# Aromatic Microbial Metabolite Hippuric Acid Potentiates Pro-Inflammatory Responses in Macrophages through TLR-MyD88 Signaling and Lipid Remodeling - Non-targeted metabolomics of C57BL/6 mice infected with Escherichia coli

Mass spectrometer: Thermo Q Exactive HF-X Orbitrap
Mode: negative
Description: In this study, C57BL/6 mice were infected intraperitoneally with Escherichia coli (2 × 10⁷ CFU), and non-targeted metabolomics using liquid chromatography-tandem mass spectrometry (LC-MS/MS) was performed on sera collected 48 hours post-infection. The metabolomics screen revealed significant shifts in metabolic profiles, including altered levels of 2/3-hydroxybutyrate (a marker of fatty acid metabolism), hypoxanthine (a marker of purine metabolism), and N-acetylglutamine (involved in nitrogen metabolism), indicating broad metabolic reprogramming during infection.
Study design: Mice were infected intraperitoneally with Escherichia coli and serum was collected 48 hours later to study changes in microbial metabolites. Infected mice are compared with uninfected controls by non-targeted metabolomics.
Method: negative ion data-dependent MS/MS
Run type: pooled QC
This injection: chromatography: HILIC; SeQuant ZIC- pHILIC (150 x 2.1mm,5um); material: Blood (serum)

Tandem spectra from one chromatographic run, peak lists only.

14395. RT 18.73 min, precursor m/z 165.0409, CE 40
{"masses": [74.991, 91.022, 93.001, 93.035, 121.029, 137.025, 149.010, 150.033, 165.041],
 "heights": [9, 4, 3, 3, 16, 2, 100, 4, 21]}

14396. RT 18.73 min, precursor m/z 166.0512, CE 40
{"masses": [68.996, 79.957, 80.965, 136.053, 149.048, 150.010, 166.054],
 "heights": [2, 58, 3, 5, 1, 4, 100]}

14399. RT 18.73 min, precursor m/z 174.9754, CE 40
{"masses": [78.959, 156.946],
 "heights": [46, 100]}

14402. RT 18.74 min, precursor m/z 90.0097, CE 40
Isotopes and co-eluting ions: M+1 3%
{"masses": [72.963, 90.010],
 "heights": [1, 100]}

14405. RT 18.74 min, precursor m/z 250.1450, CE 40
{"masses": [78.959, 178.051, 179.058, 194.247, 214.927, 216.851, 217.848, 218.119, 231.874, 232.871, 234.114, 244.856, 245.853, 250.145],
 "heights": [21, 8, 2, 2, 6, 9, 4, 2, 15, 6, 3, 3, 2, 100]}

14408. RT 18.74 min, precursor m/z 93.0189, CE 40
{"masses": [65.040, 73.011, 74.991, 76.988],
 "heights": [85, 29, 100, 49]}

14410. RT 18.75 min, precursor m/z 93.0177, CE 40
{"masses": [65.040, 73.011, 74.991, 76.988],
 "heights": [100, 38, 82, 43]}

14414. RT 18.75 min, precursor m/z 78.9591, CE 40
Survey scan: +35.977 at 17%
{"masses": [78.919, 78.959],
 "heights": [2, 100]}

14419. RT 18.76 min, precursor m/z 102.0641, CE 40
{"masses": [54.195, 66.663, 76.303, 102.064],
 "heights": [65, 68, 79, 100]}

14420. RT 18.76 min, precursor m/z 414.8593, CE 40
{"masses": [234.925, 275.308, 396.852],
 "heights": [26, 20, 100]}

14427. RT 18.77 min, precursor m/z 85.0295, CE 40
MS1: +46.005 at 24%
{"masses": [54.354, 61.082, 85.030],
 "heights": [30, 32, 100]}

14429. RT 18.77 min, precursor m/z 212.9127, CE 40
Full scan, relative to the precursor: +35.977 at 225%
{"masses": [78.959, 102.112, 212.913],
 "heights": [100, 3, 17]}

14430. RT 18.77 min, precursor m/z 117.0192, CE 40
{"masses": [99.926],
 "heights": [100]}

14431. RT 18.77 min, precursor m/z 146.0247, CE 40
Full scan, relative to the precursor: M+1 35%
{"masses": [54.836, 63.322, 93.999, 121.598, 146.025],
 "heights": [25, 29, 23, 28, 100]}

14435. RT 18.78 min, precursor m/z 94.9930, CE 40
{"masses": [76.970, 78.959, 94.993],
 "heights": [100, 12, 30]}

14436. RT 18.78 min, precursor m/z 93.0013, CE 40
{"masses": [65.040, 73.011, 74.991, 76.988, 93.001],
 "heights": [91, 33, 100, 59, 29]}

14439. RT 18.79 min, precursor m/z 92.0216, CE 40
{"masses": [60.966, 74.991, 75.990, 75.994, 92.021],
 "heights": [12, 25, 100, 19, 10]}

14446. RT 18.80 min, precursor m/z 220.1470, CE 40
{"masses": [55.036, 55.044, 120.907, 147.045, 148.053, 166.794, 177.129, 205.124, 205.145, 220.148],
 "heights": [2, 1, 1, 1, 6, 1, 1, 32, 2, 100]}

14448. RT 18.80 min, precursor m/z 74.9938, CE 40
{"masses": [59.178, 59.967, 64.928, 73.029, 74.991, 74.994],
 "heights": [3, 100, 3, 7, 74, 68]}

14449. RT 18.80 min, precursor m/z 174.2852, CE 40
{"masses": [78.959, 156.946],
 "heights": [44, 100]}

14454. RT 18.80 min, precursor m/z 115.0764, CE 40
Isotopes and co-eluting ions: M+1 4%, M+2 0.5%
{"masses": [68.902, 99.926],
 "heights": [17, 100]}

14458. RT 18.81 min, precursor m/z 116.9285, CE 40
{"masses": [63.711, 100.926, 108.722],
 "heights": [10, 100, 10]}

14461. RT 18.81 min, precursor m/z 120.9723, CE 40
{"masses": [93.035, 94.993],
 "heights": [93, 100]}

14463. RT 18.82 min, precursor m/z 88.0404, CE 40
{"masses": [78.959, 80.963, 83.922, 88.040],
 "heights": [79, 67, 36, 100]}

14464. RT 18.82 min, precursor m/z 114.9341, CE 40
{"masses": [71.050, 97.030, 97.931, 114.934],
 "heights": [14, 8, 22, 100]}

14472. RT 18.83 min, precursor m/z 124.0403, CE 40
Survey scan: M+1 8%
{"masses": [64.699, 66.914, 78.959, 104.328, 124.041],
 "heights": [58, 61, 87, 68, 100]}

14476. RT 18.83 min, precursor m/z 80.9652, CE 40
{"masses": [78.959, 80.965],
 "heights": [40, 100]}

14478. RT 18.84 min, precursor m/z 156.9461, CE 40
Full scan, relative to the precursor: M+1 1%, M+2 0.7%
{"masses": [78.959, 156.946],
 "heights": [100, 81]}

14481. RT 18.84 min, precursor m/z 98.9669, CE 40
{"masses": [57.034],
 "heights": [100]}

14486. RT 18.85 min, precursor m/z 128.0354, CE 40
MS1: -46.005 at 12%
{"masses": [55.247],
 "heights": [100]}

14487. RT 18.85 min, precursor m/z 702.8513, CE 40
{"masses": [54.959, 144.955, 156.946, 174.958, 222.185, 248.217, 347.252, 350.921, 657.347],
 "heights": [20, 25, 72, 100, 21, 26, 20, 36, 23]}

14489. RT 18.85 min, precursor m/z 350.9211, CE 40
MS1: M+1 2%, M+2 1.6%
{"masses": [78.959, 156.946, 174.957],
 "heights": [23, 83, 100]}

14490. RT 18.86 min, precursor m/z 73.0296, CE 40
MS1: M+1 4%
{"masses": [73.030],
 "heights": [100]}

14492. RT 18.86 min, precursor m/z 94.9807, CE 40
{"masses": [52.423, 55.125, 77.970, 84.443],
 "heights": [5, 5, 100, 5]}

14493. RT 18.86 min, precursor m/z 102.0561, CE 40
{"masses": [61.744, 68.615, 82.988, 102.056],
 "heights": [75, 68, 72, 100]}

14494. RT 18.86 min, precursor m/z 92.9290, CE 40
{"masses": [65.040, 73.011, 74.991, 76.987, 92.929],
 "heights": [67, 24, 78, 56, 100]}

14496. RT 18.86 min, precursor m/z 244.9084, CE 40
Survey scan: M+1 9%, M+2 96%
{"masses": [69.095, 78.959, 168.152, 180.990, 244.909],
 "heights": [4, 4, 5, 13, 100]}

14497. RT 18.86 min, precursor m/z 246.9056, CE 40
{"masses": [155.086, 161.166, 192.915, 246.906],
 "heights": [5, 5, 5, 100]}

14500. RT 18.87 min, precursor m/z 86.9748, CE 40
{"masses": [76.980, 78.959],
 "heights": [2, 100]}

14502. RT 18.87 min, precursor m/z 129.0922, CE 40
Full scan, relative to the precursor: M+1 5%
{"masses": [63.000, 129.092],
 "heights": [15, 100]}

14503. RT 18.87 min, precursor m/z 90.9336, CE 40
{"masses": [59.967, 74.991, 90.934],
 "heights": [6, 100, 14]}

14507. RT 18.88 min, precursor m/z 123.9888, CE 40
{"masses": [54.076],
 "heights": [100]}

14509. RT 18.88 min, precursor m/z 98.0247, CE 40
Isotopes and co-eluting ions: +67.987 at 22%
{"masses": [70.650, 86.948, 98.025],
 "heights": [11, 12, 100]}

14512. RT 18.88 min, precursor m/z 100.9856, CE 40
{"masses": [50.661, 53.272, 56.646, 74.147, 79.948],
 "heights": [91, 95, 100, 100, 99]}

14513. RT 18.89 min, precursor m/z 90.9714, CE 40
{"masses": [59.967, 74.991],
 "heights": [7, 100]}

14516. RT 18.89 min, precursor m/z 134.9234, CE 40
{"masses": [66.933, 67.088, 90.934, 93.034],
 "heights": [46, 50, 81, 100]}

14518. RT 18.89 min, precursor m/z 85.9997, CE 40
{"masses": [52.818, 52.916, 53.863, 59.219, 62.258, 86.000],
 "heights": [17, 18, 19, 17, 18, 100]}

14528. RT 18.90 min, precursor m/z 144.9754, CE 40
{"masses": [52.252, 53.938, 55.533, 57.534, 66.709, 90.475, 117.952, 126.284, 134.819],
 "heights": [76, 76, 75, 74, 73, 100, 75, 84, 75]}

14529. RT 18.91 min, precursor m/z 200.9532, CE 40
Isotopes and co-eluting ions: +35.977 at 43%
{"masses": [78.959, 108.133, 156.946, 200.953],
 "heights": [14, 5, 93, 100]}

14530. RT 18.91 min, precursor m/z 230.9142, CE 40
{"masses": [78.959, 135.090, 212.904, 215.853, 230.914],
 "heights": [100, 6, 34, 13, 75]}

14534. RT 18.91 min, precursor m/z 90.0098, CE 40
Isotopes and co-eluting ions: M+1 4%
{"masses": [55.460, 60.544, 72.068, 82.597, 90.010],
 "heights": [1, 1, 1, 1, 100]}

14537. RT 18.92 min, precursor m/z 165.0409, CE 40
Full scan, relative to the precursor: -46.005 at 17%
{"masses": [74.991, 91.022, 121.030, 136.053, 149.009, 165.042],
 "heights": [10, 5, 20, 4, 100, 18]}

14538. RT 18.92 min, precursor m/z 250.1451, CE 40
{"masses": [78.959, 178.050, 214.927, 216.851, 217.848, 218.118, 219.805, 231.875, 232.872, 232.938, 250.145],
 "heights": [16, 10, 7, 7, 5, 3, 2, 14, 5, 3, 100]}

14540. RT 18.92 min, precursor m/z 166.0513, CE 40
{"masses": [68.996, 79.957, 80.965, 136.053, 150.010, 166.054],
 "heights": [2, 61, 3, 5, 4, 100]}

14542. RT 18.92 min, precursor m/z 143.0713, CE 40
{"masses": [54.669, 60.351, 83.826, 97.850],
 "heights": [98, 93, 95, 100]}

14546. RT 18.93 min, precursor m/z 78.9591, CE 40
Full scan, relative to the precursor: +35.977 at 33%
{"masses": [78.919, 78.959],
 "heights": [3, 100]}

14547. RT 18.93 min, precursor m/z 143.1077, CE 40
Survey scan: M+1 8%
{"masses": [67.147, 69.342, 130.820],
 "heights": [100, 69, 73]}

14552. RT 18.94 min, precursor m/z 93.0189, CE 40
{"masses": [65.039, 73.011, 74.991, 76.988],
 "heights": [100, 33, 91, 52]}

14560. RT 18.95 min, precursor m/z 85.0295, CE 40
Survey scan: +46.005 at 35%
{"masses": [73.333, 85.029],
 "heights": [26, 100]}

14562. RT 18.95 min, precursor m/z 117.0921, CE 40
{"masses": [99.926],
 "heights": [100]}

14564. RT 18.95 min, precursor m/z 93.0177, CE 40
{"masses": [65.040, 73.011, 74.991, 76.988],
 "heights": [95, 31, 100, 60]}

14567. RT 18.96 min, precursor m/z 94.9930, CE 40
{"masses": [76.970, 78.959, 94.993],
 "heights": [100, 5, 30]}

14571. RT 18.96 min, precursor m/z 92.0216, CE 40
{"masses": [59.967, 74.991, 75.990, 75.994, 92.021],
 "heights": [6, 20, 100, 14, 9]}

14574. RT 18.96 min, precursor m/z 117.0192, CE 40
{"masses": [99.926],
 "heights": [100]}

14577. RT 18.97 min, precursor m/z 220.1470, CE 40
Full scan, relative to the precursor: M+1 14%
{"masses": [53.974, 55.036, 55.044, 55.047, 112.034, 148.053, 205.124, 205.146, 220.147],
 "heights": [1, 1, 1, 1, 1, 6, 28, 1, 100]}

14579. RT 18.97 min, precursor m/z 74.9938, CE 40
{"masses": [52.104, 53.232, 55.863, 59.792, 59.967, 61.370, 66.732, 73.030, 74.991, 74.994],
 "heights": [3, 4, 4, 4, 100, 4, 3, 6, 87, 63]}

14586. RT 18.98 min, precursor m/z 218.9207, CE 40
{"masses": [78.959, 133.066, 201.850],
 "heights": [100, 16, 13]}

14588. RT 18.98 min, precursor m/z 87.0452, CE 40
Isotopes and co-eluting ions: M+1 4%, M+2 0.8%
{"masses": [78.959, 87.045],
 "heights": [100, 42]}

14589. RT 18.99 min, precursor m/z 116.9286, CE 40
{"masses": [74.868, 100.926],
 "heights": [6, 100]}

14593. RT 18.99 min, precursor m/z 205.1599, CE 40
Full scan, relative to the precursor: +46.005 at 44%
{"masses": [52.942, 133.066, 153.851, 171.062, 177.786, 196.896, 205.160],
 "heights": [4, 4, 4, 4, 4, 5, 100]}

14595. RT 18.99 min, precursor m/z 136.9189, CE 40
{"masses": [55.790, 77.532, 78.909, 93.559, 100.384],
 "heights": [98, 86, 84, 91, 100]}

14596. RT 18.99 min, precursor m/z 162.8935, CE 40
{"masses": [56.995, 89.043, 116.921, 122.967, 145.890, 147.032, 162.894],
 "heights": [10, 4, 29, 6, 7, 3, 100]}

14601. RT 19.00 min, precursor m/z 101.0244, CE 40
{"masses": [56.996],
 "heights": [100]}

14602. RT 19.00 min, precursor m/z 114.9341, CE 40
{"masses": [71.050, 97.932, 97.937, 114.934],
 "heights": [8, 28, 6, 100]}

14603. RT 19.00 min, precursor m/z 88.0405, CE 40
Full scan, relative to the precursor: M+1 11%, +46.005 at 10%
{"masses": [79.744, 88.040],
 "heights": [71, 100]}

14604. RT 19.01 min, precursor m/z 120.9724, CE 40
{"masses": [93.035, 94.993, 105.046, 120.972],
 "heights": [100, 92, 13, 30]}

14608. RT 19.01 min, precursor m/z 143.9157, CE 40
{"masses": [52.724, 54.986, 81.347, 99.926],
 "heights": [43, 43, 57, 100]}

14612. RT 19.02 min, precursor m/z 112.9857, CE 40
{"masses": [68.996],
 "heights": [100]}

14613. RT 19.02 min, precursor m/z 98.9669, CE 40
{"masses": [53.237, 55.253, 63.951, 68.190],
 "heights": [88, 83, 88, 100]}

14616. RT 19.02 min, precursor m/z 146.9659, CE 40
{"masses": [53.089, 54.911, 75.987, 83.521, 97.654, 141.689],
 "heights": [79, 83, 84, 89, 86, 100]}

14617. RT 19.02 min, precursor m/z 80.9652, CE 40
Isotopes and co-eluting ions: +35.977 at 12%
{"masses": [69.944, 75.065, 78.959, 80.965],
 "heights": [4, 4, 7, 100]}

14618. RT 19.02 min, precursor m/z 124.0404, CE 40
{"masses": [61.817, 78.858, 81.748, 85.395, 85.698, 88.534, 103.575, 124.040],
 "heights": [56, 62, 56, 65, 75, 56, 58, 100]}

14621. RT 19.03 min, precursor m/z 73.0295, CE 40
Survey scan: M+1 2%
{"masses": [63.929, 73.029],
 "heights": [1, 100]}

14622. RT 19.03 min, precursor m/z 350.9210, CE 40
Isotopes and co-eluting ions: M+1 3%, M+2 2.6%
{"masses": [78.959, 90.957, 103.128, 116.928, 132.844, 145.038, 156.946, 163.187, 174.957, 231.008, 292.024, 304.268],
 "heights": [27, 4, 4, 45, 4, 4, 87, 4, 100, 5, 4, 7]}

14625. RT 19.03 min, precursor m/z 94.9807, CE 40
{"masses": [77.970, 81.165],
 "heights": [100, 5]}

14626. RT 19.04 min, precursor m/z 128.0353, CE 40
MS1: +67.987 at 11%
{"masses": [51.232, 51.677, 64.291, 80.514, 101.005, 128.035],
 "heights": [38, 40, 44, 45, 40, 100]}

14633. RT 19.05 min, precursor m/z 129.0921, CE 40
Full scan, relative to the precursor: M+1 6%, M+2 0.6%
{"masses": [55.048, 64.808, 72.024, 129.092],
 "heights": [10, 10, 12, 100]}

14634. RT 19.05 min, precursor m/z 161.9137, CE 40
{"masses": [99.926, 115.921, 161.914],
 "heights": [2, 100, 16]}

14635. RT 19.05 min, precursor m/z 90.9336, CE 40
{"masses": [59.967, 74.991, 90.934],
 "heights": [6, 100, 17]}

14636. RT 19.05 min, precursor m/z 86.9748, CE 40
{"masses": [78.959],
 "heights": [100]}

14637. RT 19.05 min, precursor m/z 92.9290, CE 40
{"masses": [65.040, 73.011, 74.991, 76.988, 92.929],
 "heights": [87, 39, 100, 59, 98]}
